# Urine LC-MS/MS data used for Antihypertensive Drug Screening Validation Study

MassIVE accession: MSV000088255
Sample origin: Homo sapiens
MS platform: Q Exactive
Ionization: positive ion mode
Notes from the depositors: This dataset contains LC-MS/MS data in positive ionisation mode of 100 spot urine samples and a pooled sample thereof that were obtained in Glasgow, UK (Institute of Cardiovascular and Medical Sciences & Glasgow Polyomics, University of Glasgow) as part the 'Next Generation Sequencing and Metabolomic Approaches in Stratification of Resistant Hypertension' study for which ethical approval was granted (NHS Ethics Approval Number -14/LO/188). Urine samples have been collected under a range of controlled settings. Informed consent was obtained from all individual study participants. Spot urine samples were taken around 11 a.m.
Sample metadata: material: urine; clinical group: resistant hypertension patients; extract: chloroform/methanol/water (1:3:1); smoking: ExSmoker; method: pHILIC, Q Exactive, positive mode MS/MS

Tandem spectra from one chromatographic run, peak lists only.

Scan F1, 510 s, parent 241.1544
over 33%: [241.1531]
8 to 33%: [84.0810, 58.0652]
up to 8%: [196.0964, 168.1009, 144.1012, 128.1070, 98.0960, 71.0491, 70.0651]

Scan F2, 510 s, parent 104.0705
over 33%: [104.0705, 87.0441, 86.0597, 72.0805]
8 to 33%: [87.1042, 69.0334, 58.0655, 57.0336]

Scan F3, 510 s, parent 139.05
over 33%: [139.0500]
8 to 33%: [122.0228, 106.0288, 96.0443, 79.0419]
up to 8%: [121.0393, 121.0292, 112.0397, 111.0919, 111.0553, 110.8458, 98.0960, 95.0495, 95.0363, 94.0294, 78.0337, 70.0287, 66.0339, 65.0262, 65.0058, 57.0336, 56.9651, 56.0497, 53.0389, 53.0026]

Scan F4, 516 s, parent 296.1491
over 33%: [296.1489, 85.0285]
8 to 33%: [237.0744, 107.0487, 60.0810]
up to 8%: [57.0337]

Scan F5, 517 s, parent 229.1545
over 33%: [229.1532, 70.0650]
8 to 33%: [142.0865, 58.0656]
up to 8%: [124.0762, 114.0911, 114.0552, 96.0810, 68.0496, 60.0810]

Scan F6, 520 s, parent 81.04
over 33%: [54.0344, 53.9978]

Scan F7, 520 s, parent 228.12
over 33%: [115.0694, 114.0657]
8 to 33%: [115.0624]
up to 8%: [166.0972, 86.0711, 70.0651]

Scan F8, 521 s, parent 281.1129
over 33%: [130.0501, 107.0488, 84.0445]
8 to 33%: [152.0709, 147.0766, 129.0656, 114.0655, 83.0607]
up to 8%: [79.0538, 56.0497, 53.0389]

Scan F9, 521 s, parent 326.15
over 33%: [194.1033]
8 to 33%: [167.0558, 124.0501]
up to 8%: [213.0987, 149.0450, 142.0613, 130.0499]

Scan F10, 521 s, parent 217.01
over 33%: [193.9980, 62.9294]
8 to 33%: [217.0136, 122.9616]
up to 8%: [175.9877, 151.9769, 123.9820, 112.0509, 72.0810, 70.0649]

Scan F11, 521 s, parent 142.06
over 33%: [96.0636]
8 to 33%: [97.0716, 96.0576, 95.0599]
up to 8%: [97.0656, 82.0287, 69.0530, 68.0496]

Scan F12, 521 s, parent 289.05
over 33%: [289.0478, 193.9981, 62.9294]
8 to 33%: [217.0139, 123.9821, 122.9615, 114.0657]
up to 8%: [112.0509]

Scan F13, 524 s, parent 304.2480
over 33%: [111.1164, 69.0700]
8 to 33%: [199.1684, 55.0544]
up to 8%: [53.0028]

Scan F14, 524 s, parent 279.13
over 33%: [166.0729]
8 to 33%: [167.0557, 149.0229, 124.0499, 114.0656]
up to 8%: [149.0470, 142.0608]

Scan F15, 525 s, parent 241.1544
over 33%: [241.1532, 58.0653]
8 to 33%: [84.0811]
up to 8%: [196.0965, 168.1010, 128.1072, 98.0960, 70.0651]

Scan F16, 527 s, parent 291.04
over 33%: [291.0436, 195.9971, 64.9275]
8 to 33%: [219.0131, 125.9802, 124.9592]
up to 8%: [153.9742, 112.0509, 111.9643, 71.0605]

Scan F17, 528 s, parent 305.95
over 33%: [282.9329, 193.9979, 187.8826, 62.9293]
8 to 33%: [305.9457, 217.0137, 122.9615, 113.0589]
up to 8%: [264.9197, 210.8996, 123.9818, 114.0668, 112.0509]

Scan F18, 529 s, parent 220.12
over 33%: [220.1183, 148.0613]
8 to 33%: [160.0619, 136.0620, 119.0350]
up to 8%: [202.1092, 197.0004, 187.8825, 176.0940, 137.0456, 121.0507, 64.9273]

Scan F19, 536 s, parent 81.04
over 33%: [54.0342]
8 to 33%: [53.9976]

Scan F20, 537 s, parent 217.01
over 33%: [193.9978, 62.9293]
8 to 33%: [217.0133, 122.9614]
up to 8%: [175.9877, 123.9816, 121.9666, 112.0509, 72.0810, 71.0605]

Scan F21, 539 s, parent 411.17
over 33%: [166.0728]
8 to 33%: [167.0556, 153.0399]
up to 8%: [149.0451, 128.0449, 67.0290]

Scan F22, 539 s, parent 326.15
over 33%: [194.1028]
8 to 33%: [167.0552, 124.0510]
up to 8%: [213.0974, 212.0945, 142.0607]

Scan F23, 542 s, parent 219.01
over 33%: [195.9969, 64.9274]
8 to 33%: [219.0134, 125.9798, 124.9593]
up to 8%: [123.9648, 112.0509]

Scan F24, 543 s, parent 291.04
over 33%: [291.0437, 195.9971, 64.9275]
8 to 33%: [219.0140, 154.0465, 125.9803, 124.9593]
up to 8%: [177.9865, 153.9742, 112.0509, 71.0599]

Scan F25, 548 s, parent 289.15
over 33%: [193.9982, 114.0657, 62.9294]
8 to 33%: [217.0135, 123.9819, 122.9617]
up to 8%: [175.9865, 151.9769, 112.0508, 109.9667, 86.0710, 71.0605]

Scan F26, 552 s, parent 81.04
over 33%: [54.0343]
8 to 33%: [53.9977]

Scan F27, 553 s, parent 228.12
over 33%: [115.0694, 114.0657]
8 to 33%: [115.0624]
up to 8%: [110.0717, 86.0711]

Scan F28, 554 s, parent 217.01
over 33%: [193.9980, 62.9294]
8 to 33%: [217.0136, 144.1010, 122.9615]
up to 8%: [125.0241, 123.9819, 112.0512, 109.0762, 84.0809, 71.0605]

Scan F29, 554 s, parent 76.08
over 33%: [59.0730, 58.0655]

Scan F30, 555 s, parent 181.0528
over 33%: [69.0336]
8 to 33%: [181.0525, 163.0416, 145.0322, 115.0214, 103.0208, 99.0438, 97.0285, 87.0262, 81.0335]
up to 8%: [133.0320, 85.0107, 82.0413, 71.0492, 65.0387, 53.0389, 53.0023]

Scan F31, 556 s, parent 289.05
over 33%: [289.0472, 193.9977, 114.0655]
8 to 33%: [122.9616, 85.0286, 62.9294]
up to 8%: [217.0138, 215.0892, 86.0596]

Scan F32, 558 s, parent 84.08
over 33%: [84.0810, 57.0451]
8 to 33%: [51.9009]

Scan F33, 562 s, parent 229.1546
over 33%: [229.1532, 142.0866, 70.0651]
8 to 33%: [96.0810, 58.0652]
up to 8%: [114.0911, 114.0553, 60.0811]

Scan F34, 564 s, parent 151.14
over 33%: [76.0754, 58.0656]
8 to 33%: [59.0732]

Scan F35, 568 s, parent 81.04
over 33%: [54.0343, 53.9978]

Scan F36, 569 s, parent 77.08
over 33%: [60.0766, 59.0688]
8 to 33%: [77.0788]

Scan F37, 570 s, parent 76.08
over 33%: [59.0734, 58.0654]

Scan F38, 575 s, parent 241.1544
over 33%: [241.1532]
8 to 33%: [84.0811, 58.0653]
up to 8%: [196.0960, 128.1074, 98.0960, 70.0651]

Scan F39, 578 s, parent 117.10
over 33%: [76.0759, 59.0730, 58.0655]

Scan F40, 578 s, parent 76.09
over 33%: [59.0734, 58.0655]
